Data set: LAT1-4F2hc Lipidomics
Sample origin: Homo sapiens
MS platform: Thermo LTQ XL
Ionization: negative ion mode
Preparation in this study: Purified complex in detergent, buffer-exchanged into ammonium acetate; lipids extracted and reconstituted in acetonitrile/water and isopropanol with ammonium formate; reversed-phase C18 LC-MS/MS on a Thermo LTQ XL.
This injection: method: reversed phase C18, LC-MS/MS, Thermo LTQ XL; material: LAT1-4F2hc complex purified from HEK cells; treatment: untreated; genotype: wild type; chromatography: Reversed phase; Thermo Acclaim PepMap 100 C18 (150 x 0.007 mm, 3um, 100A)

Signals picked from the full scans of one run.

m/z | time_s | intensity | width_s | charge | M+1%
1041.500 | 689 | 4.8e4 | 157 | - | -
1130.984 | 689 | 4.8e4 | 55 | - | -
1845.297 | 689 | 4.8e4 | 78 | 2 | 116
1822.310 | 689 | 4.6e4 | 122 | - | -
1283.347 | 689 | 4.4e4 | 55 | - | -
1253.599 | 689 | 4.4e4 | 158 | - | -
1195.424 | 689 | 4.4e4 | 64 | - | -
1098.029 | 689 | 4.4e4 | 56 | - | -
1320.262 | 689 | 4.1e4 | 98 | - | -
1064.821 | 689 | 4.1e4 | 82 | - | -
1319.341 | 689 | 4.0e4 | 46 | - | -
1321.417 | 689 | 3.6e4 | 97 | - | -
1062.407 | 689 | 3.4e4 | 46 | - | -
1280.142 | 699 | 5.0e4 | 56 | - | -
1228.485 | 699 | 4.6e4 | 132 | - | -
1318.991 | 699 | 4.5e4 | 88 | - | -
1678.200 | 699 | 4.3e4 | 78 | - | -
1033.055 | 699 | 3.8e4 | 56 | - | -
1203.751 | 708 | 5.0e4 | 79 | - | -
1103.682 | 708 | 4.8e4 | 107 | - | -
875.483 | 708 | 4.4e4 | 52 | - | -
1831.819 | 708 | 3.9e4 | 78 | - | -
1817.816 | 708 | 3.8e4 | 73 | - | -
853.282 | 708 | 3.0e4 | 42 | - | -
1435.518 | 716 | 4.8e4 | 164 | - | -
776.381 | 716 | 4.7e4 | 121 | - | -
1543.151 | 716 | 4.4e4 | 42 | - | -
1798.831 | 716 | 4.3e4 | 79 | - | -
899.534 | 716 | 4.2e4 | 61 | - | -
1566.686 | 716 | 4.1e4 | 52 | - | -
1271.805 | 716 | 4.0e4 | 34 | - | -
1568.242 | 716 | 3.4e4 | 42 | - | -
1714.201 | 716 | 3.3e4 | 52 | - | -
1864.287 | 716 | 2.8e4 | 98 | - | -
1134.172 | 724 | 5.0e4 | 115 | - | -
1101.999 | 724 | 5.0e4 | 58 | - | -
1134.001 | 724 | 4.9e4 | 79 | - | -
1278.717 | 724 | 4.8e4 | 52 | - | -
1276.411 | 724 | 4.7e4 | 42 | - | -
1071.905 | 724 | 4.7e4 | 61 | - | -
